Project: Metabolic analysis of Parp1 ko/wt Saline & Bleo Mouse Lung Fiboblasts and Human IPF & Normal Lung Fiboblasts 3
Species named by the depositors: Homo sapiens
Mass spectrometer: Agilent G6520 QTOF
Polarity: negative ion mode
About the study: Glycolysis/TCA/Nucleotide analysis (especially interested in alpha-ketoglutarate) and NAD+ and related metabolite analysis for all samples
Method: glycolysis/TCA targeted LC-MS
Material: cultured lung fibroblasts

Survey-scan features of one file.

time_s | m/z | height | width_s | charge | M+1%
300 | 1010.018 | 7.3e2 | 10 | - | -
300 | 969.000 | 6.6e2 | 13 | - | -
300 | 211.062 | 6.4e2 | 7 | - | -
300 | 858.974 | 6.3e2 | 43 | - | -
300 | 293.174 | 6.0e2 | 7 | - | -
300 | 962.993 | 5.4e2 | 38 | - | -
300 | 317.092 | 5.3e2 | 16 | - | -
300 | 429.011 | 5.2e2 | 12 | - | -
301 | 269.242 | 1.1e3 | 14 | - | -
301 | 725.523 | 5.8e2 | 25 | - | -
302 | 707.992 | 5.0e2 | 25 | - | -
303 | 171.101 | 9.5e2 | 23 | - | -
303 | 187.096 | 6.0e2 | 27 | - | -
303 | 1006.989 | 5.9e2 | 15 | - | -
303 | 249.972 | 5.5e2 | 28 | - | -
303 | 192.957 | 5.3e2 | 30 | - | -
304 | 213.185 | 8.1e2 | 10 | - | -
304 | 387.011 | 6.7e2 | 20 | - | -
304 | 329.093 | 6.5e2 | 42 | - | -
304 | 1080.008 | 5.4e2 | 60 | - | -
304 | 115.040 | 5.0e2 | 8 | - | -
304 | 606.999 | 5.0e2 | 9 | - | -
304 | 1092.133 | 4.8e2 | 13 | - | -
305 | 423.087 | 8.2e2 | 25 | - | -
305 | 192.959 | 4.9e2 | 11 | - | -
306 | 347.090 | 6.1e2 | 10 | - | -
306 | 340.999 | 5.9e2 | 16 | - | -
306 | 142.020 | 5.4e2 | 33 | - | -
307 | 293.179 | 4.9e2 | 9 | - | -
308 | 347.008 | 1.0e3 | 31 | - | -
308 | 210.930 | 6.8e2 | 26 | - | -
308 | 357.932 | 6.6e2 | 13 | - | -
308 | 265.006 | 6.6e2 | 19 | - | -
308 | 1005.014 | 6.5e2 | 22 | - | -
308 | 984.995 | 6.2e2 | 21 | - | -
308 | 303.234 | 5.9e2 | 12 | - | -
308 | 195.026 | 5.6e2 | 15 | - | -
308 | 388.128 | 5.5e2 | 31 | - | -
308 | 924.045 | 5.4e2 | 32 | - | -
308 | 989.011 | 5.1e2 | 35 | - | -
308 | 1006.970 | 5.0e2 | 13 | - | -
309 | 603.962 | 7.3e2 | 10 | - | -
310 | 242.218 | 5.4e2 | 12 | - | -
311 | 94.924 | 5.3e2 | 20 | - | -
311 | 197.809 | 4.9e2 | 33 | - | -
311 | 469.941 | 4.8e2 | 7 | - | -
312 | 305.020 | 1.1e3 | 5 | - | -
312 | 183.005 | 1.0e3 | 30 | - | -
313 | 1034.983 | 6.3e2 | 8 | - | -
313 | 299.261 | 5.8e2 | 8 | - | -
313 | 265.143 | 5.7e2 | 13 | - | -
313 | 707.992 | 4.9e2 | 8 | - | -
314 | 262.059 | 9.1e2 | 12 | - | -
315 | 135.042 | 5.5e2 | 5 | - | -
316 | 225.081 | 7.7e2 | 6 | - | -
316 | 609.949 | 4.9e2 | 13 | - | -
317 | 262.062 | 9.3e2 | 53 | - | -
317 | 423.094 | 7.7e2 | 11 | - | -
318 | 211.064 | 5.4e2 | 5 | - | -
318 | 724.485 | 5.1e2 | 12 | - | -
319 | 757.980 | 8.3e2 | 81 | - | -
319 | 347.082 | 7.9e2 | 12 | - | -
319 | 209.065 | 6.3e2 | 9 | - | -
319 | 387.016 | 5.6e2 | 10 | - | -
319 | 437.104 | 5.2e2 | 14 | - | -
319 | 195.809 | 5.0e2 | 23 | - | -
320 | 242.176 | 7.3e2 | 20 | - | -
320 | 935.966 | 5.9e2 | 13 | - | -
320 | 1036.064 | 5.8e2 | 44 | - | -
320 | 608.103 | 4.9e2 | 11 | - | -
321 | 118.968 | 6.0e2 | 9 | - | -
322 | 181.006 | 6.3e2 | 6 | - | -
322 | 469.940 | 6.2e2 | 7 | - | -
322 | 1010.027 | 5.7e2 | 16 | - | -
322 | 195.032 | 5.6e2 | 11 | - | -
322 | 866.001 | 5.2e2 | 15 | - | -
322 | 129.054 | 4.9e2 | 9 | - | -
324 | 129.090 | 9.6e2 | 33 | - | -
324 | 417.072 | 8.8e2 | 73 | - | -
325 | 152.934 | 8.6e2 | 16 | - | -
325 | 285.264 | 5.0e2 | 9 | - | -
326 | 347.092 | 7.7e2 | 8 | - | -
327 | 258.918 | 7.3e2 | 7 | - | -
327 | 157.084 | 6.8e2 | 6 | - | -
327 | 345.012 | 5.6e2 | 6 | - | -
328 | 265.145 | 9.0e2 | 17 | - | -
328 | 387.015 | 6.6e2 | 53 | - | -
328 | 331.094 | 6.0e2 | 8 | - | -
328 | 882.009 | 5.4e2 | 10 | - | -
328 | 201.034 | 5.2e2 | 14 | - | -
329 | 316.061 | 9.2e2 | 47 | - | -
329 | 242.174 | 6.6e2 | 14 | - | -
329 | 1005.015 | 5.0e2 | 9 | - | -
329 | 422.987 | 5.0e2 | 25 | - | -
331 | 112.986 | 7.6e2 | 10 | - | -
331 | 1034.991 | 7.5e2 | 19 | - | -
331 | 692.973 | 5.1e2 | 31 | - | -
332 | 276.050 | 6.2e2 | 55 | - | -
333 | 209.072 | 6.5e2 | 23 | - | -
333 | 192.956 | 6.0e2 | 36 | - | -
